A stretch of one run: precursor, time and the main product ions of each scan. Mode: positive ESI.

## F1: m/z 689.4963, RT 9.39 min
mz = [262.2513,263.2516,409.2536,489.4505,549.4937,686.4750,686.6254,687.4814,687.6260,689.4929];
intensity = [0.155,0.026,0.025,0.039,0.059,0.036,0.054,0.231,0.030,1.000];

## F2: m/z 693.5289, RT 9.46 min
mz = [321.2436,339.2509,353.2319,377.2672,395.2807,409.2548,599.5032,690.5031,691.5121,693.5275];
intensity = [0.009,0.037,0.014,0.012,0.024,0.007,0.030,0.043,0.160,1.000];

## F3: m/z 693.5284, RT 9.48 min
mz = [337.2812,339.2530,353.2307,395.2801,409.2524,410.2649,599.5081,690.5016,691.5126,693.5270];
intensity = [0.018,0.023,0.069,0.020,0.018,0.015,0.049,0.129,0.754,1.000];

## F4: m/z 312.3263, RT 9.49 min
mz = [310.3118,312.3268];
intensity = [0.163,1.000];

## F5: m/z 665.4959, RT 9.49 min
mz = [335.2193,335.2609,337.2747,353.2369,622.0232,662.4646,662.5354,663.4788,665.4967];
intensity = [0.051,0.047,0.030,0.038,0.035,0.031,0.025,0.173,1.000];

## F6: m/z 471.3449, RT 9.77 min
mz = [249.0658,250.0678,305.1297,306.1318,361.1927,362.1949,417.2550,418.2593,468.5415,471.3441];
intensity = [0.210,0.031,0.534,0.087,1.000,0.175,0.203,0.035,0.037,0.440];

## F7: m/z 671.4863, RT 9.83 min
mz = [333.2074,335.2169,336.2180,337.2746,339.2835,391.2471,392.2433,668.4657,669.4710,671.4865];
intensity = [0.014,0.068,0.015,0.020,0.018,0.041,0.011,0.013,0.243,1.000];

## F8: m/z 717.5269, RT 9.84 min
mz = [263.2373,282.2798,306.2805,381.2616,437.2889,536.5036,575.5034,576.5064,577.5089,717.5276];
intensity = [0.042,0.047,0.094,0.064,0.043,0.065,0.501,0.180,0.048,1.000];

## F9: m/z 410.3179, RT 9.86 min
mz = [149.1327,150.0667,151.0751,152.0792,163.1464,165.0890,189.0911,191.1063,203.1055,205.1210];
intensity = [0.057,0.104,1.000,0.116,0.096,0.055,0.141,0.230,0.072,0.054];

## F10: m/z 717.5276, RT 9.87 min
mz = [263.2368,280.2632,282.2775,306.2778,337.2744,536.5067,575.5037,576.5078,577.5120,717.5269];
intensity = [0.068,0.081,0.135,0.196,0.056,0.084,1.000,0.342,0.102,0.799];

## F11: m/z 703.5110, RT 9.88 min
mz = [111.1180,410.3294,522.4929,563.5007,564.5015,701.4851,703.5119];
intensity = [0.049,0.040,0.062,0.145,0.056,0.075,1.000];

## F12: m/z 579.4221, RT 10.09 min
mz = [241.1368,282.2744,297.1691,298.2755,446.3110,447.3206,576.4160,577.3990,577.4477,579.4219];
intensity = [0.078,0.100,0.123,0.080,0.059,0.105,0.058,0.114,0.098,1.000];

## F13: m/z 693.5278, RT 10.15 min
mz = [250.2527,262.2525,263.2566,280.2634,500.4825,518.4940,575.5085,599.5047,680.5453,693.5279];
intensity = [0.079,1.000,0.052,0.174,0.063,0.176,0.029,0.041,0.087,0.474];

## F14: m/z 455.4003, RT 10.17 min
mz = [144.0804,145.0855,161.1066,187.0314,312.3215,438.3728,439.3824,452.5194,453.5211,455.3999];
intensity = [1.000,0.112,0.021,0.017,0.024,0.040,0.017,0.305,0.153,0.027];

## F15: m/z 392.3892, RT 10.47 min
mz = [80.0503,151.1326,168.1376,280.2989,294.3115,304.2994,305.3005,332.3308,375.3833,392.3893];
intensity = [0.072,0.032,0.152,0.029,0.025,0.213,0.060,0.038,0.026,1.000];

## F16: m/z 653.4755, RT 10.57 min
mz = [317.2093,337.2713,339.2538,339.2892,340.2921,373.2357,619.5273,650.5049,651.5165,653.4750];
intensity = [0.097,0.032,0.028,0.083,0.021,0.023,0.028,0.030,0.876,1.000];

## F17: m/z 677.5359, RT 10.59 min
mz = [151.1096,277.2151,337.2736,339.2499,395.2783,576.5016,613.4846,674.5073,675.5132,677.5320];
intensity = [0.045,0.080,0.081,0.064,0.039,0.056,0.046,0.259,0.368,1.000];

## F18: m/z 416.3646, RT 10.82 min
mz = [123.0800,150.0670,151.0750,152.0795,164.0815,177.0907,191.1061,192.1113,205.1225,416.3651];
intensity = [0.033,0.167,1.000,0.140,0.029,0.064,0.181,0.023,0.029,0.250];

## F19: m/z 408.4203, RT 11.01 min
mz = [85.1000,128.1422,156.1380,157.1400,158.1885,186.2186,242.2451,324.3236,380.4211,408.4198];
intensity = [0.034,0.020,0.242,0.028,0.016,0.020,0.019,0.023,0.016,1.000];

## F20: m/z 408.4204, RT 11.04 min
mz = [156.1366,334.3565,408.4191];
intensity = [0.306,0.049,1.000];

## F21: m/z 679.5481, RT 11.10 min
mz = [263.2410,337.2734,339.2527,339.2914,353.2684,395.2775,676.5505,677.4188,677.5333,679.5466];
intensity = [0.036,0.068,0.079,0.087,0.039,0.038,0.205,0.037,0.543,1.000];

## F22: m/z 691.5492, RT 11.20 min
mz = [339.2896,353.2669,354.2696,409.2921,410.2981,691.5493];
intensity = [0.011,0.063,0.013,0.023,0.006,1.000];

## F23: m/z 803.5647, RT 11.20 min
mz = [146.9816,184.0728,521.3089,523.3222,601.5170,623.5030,624.5060,637.4825,747.4948,803.5663];
intensity = [0.216,0.144,0.082,0.095,0.107,0.162,0.065,0.086,0.198,1.000];

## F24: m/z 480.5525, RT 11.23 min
mz = [256.2956,480.5498];
intensity = [0.025,1.000];

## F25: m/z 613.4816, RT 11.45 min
mz = [109.1017,123.1155,137.1340,245.2293,313.2716,355.2885,613.4808];
intensity = [0.051,0.066,0.042,0.055,0.107,0.048,1.000];

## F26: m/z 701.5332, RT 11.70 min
mz = [293.2090,319.2227,381.3008,409.3354,419.2745,445.2911,613.4792,640.5009,699.5253,701.5331];
intensity = [0.109,0.087,0.044,0.083,0.060,0.057,0.108,0.048,0.133,1.000];

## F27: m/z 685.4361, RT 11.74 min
mz = [685.4365];
intensity = [1.000];

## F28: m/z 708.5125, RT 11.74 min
mz = [439.2032,495.2663,496.2696,551.3288,552.3313,607.3917,608.3961,663.4540,664.4578,665.4630];
intensity = [0.126,0.706,0.235,0.937,0.413,1.000,0.457,0.908,0.466,0.082];

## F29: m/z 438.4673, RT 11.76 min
mz = [184.1689,186.1833,214.2171,242.2461,352.6764,436.4505,438.4692];
intensity = [0.153,0.076,0.060,0.067,0.098,0.259,1.000];

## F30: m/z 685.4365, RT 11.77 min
mz = [685.4366];
intensity = [1.000];

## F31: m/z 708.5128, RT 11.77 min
mz = [439.2043,495.2668,496.2694,551.3299,552.3328,607.3914,608.3951,663.4550,664.4570,665.4615];
intensity = [0.126,0.741,0.251,0.984,0.368,1.000,0.447,0.863,0.461,0.098];

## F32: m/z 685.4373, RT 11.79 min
mz = [685.4370];
intensity = [1.000];

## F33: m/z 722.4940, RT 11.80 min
mz = [495.2673,496.2693,551.3301,552.3340,607.3923,608.3948,663.4540,664.4582,685.4373,686.4404];
intensity = [0.093,0.026,0.113,0.036,0.100,0.043,0.074,0.031,1.000,0.307];

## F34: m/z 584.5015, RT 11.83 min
mz = [303.2293,306.2794,307.2818,308.2942,324.2909,326.3021,584.5014];
intensity = [0.038,0.225,0.042,0.331,0.060,0.142,1.000];

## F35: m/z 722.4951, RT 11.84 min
mz = [495.2687,551.3301,578.5266,599.5038,601.5142,607.3914,623.5051,685.4348,686.4417,720.6142];
intensity = [0.065,0.072,0.091,0.087,0.062,0.108,0.063,1.000,0.306,0.054];

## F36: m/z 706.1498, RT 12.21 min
mz = [321.2401,433.2920,447.3023,589.4785,615.5005,641.5107,642.5133,703.5480,704.5531,706.1476];
intensity = [0.107,0.053,0.074,0.054,0.077,0.256,0.101,1.000,0.573,0.985];

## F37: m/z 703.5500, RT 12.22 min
mz = [293.2102,321.2391,369.2353,383.3104,411.3551,419.2742,433.2918,615.4997,701.5333,703.5500];
intensity = [0.070,0.117,0.076,0.055,0.048,0.059,0.066,0.070,0.080,1.000];

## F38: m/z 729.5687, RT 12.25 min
mz = [321.2363,409.3318,449.3166,601.5221,641.5114,685.4327,686.4354,727.4584,727.5480,729.5679];
intensity = [0.172,0.052,0.051,0.129,0.057,0.234,0.085,0.059,0.114,1.000];

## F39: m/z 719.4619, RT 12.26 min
mz = [120.9647,148.9955,577.5208,599.5054,600.5116,601.5142,621.4853,622.4857,623.4946,719.4656];
intensity = [0.252,0.160,0.272,0.779,0.369,0.215,1.000,0.399,0.223,0.444];

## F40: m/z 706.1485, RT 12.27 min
mz = [293.2108,321.2390,383.3195,447.3059,615.4942,617.5062,641.5109,703.5506,704.5498,706.1491];
intensity = [0.042,0.101,0.048,0.066,0.051,0.043,0.062,0.550,0.252,1.000];

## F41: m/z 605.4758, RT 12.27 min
mz = [127.1106,383.3157,384.3219,405.3008,406.2992,411.3457,439.3788,440.3784,461.3613,605.4777];
intensity = [0.069,0.246,0.077,0.158,0.045,0.059,0.135,0.047,0.056,1.000];

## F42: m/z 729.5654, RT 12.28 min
mz = [321.2412,601.5211,602.5262,641.5120,685.4353,686.4385,725.8137,726.1481,727.5433,729.5656];
intensity = [0.102,0.180,0.082,0.067,0.200,0.125,0.056,0.055,0.062,1.000];

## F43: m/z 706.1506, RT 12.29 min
mz = [149.0009,321.2394,323.2538,383.3123,447.3068,615.4994,617.5065,703.5475,704.5523,706.1467];
intensity = [0.074,0.077,0.060,0.093,0.047,0.082,0.045,0.567,0.304,1.000];

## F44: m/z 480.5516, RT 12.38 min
mz = [478.5054,480.5514];
intensity = [0.049,1.000];

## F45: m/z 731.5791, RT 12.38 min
mz = [319.2240,321.2407,339.2915,445.2939,449.3262,475.3427,602.5319,643.5299,729.5653,731.5808];
intensity = [0.050,0.096,0.049,0.051,0.038,0.038,0.135,0.043,0.656,1.000];

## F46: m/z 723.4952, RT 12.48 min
mz = [148.9977,575.5042,576.5040,597.4871,598.4917,600.5070,601.5182,602.5215,622.4923,723.4940];
intensity = [1.000,0.246,0.142,0.494,0.212,0.203,0.482,0.126,0.230,0.786];

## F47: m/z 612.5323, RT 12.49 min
mz = [609.4213,612.5339];
intensity = [0.035,1.000];

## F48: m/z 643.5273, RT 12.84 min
mz = [640.4122,643.5294];
intensity = [0.054,1.000];

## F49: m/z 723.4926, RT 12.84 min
mz = [148.9969,575.5020,576.5021,597.4865,598.4899,600.5022,601.5192,602.5194,622.4899,723.4980];
intensity = [1.000,0.371,0.155,0.561,0.285,0.099,0.738,0.196,0.138,0.866];

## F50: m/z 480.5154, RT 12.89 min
mz = [228.2308,256.2607,480.5177];
intensity = [0.024,0.066,1.000];

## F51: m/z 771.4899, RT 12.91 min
mz = [170.9779,195.0028,325.2126,327.2281,469.2662,491.2507,575.5020,769.4984,769.5948,771.4904];
intensity = [0.051,0.249,0.130,0.075,0.069,0.073,0.055,0.068,0.065,1.000];

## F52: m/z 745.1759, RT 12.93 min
mz = [148.9967,467.2566,469.2642,601.5197,602.5216,603.5355,623.5033,624.5067,742.4476,745.1777];
intensity = [1.000,0.082,0.075,0.563,0.152,0.140,0.775,0.155,0.086,0.577];

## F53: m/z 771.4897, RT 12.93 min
mz = [195.0040,325.2116,327.2267,469.2693,489.2395,491.2515,601.5258,769.4975,769.5934,771.4938];
intensity = [0.159,0.092,0.064,0.075,0.054,0.094,0.058,0.059,0.097,1.000];

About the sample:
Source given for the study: food metagenome
MS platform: maXis
Preparation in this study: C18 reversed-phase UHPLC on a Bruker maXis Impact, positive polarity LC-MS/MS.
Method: maXis Impact C18 RP-UHPLC positive mode
Material: pistachio baklava
Setting: food
Dataset: GFOP CMI workshop test data
MassIVE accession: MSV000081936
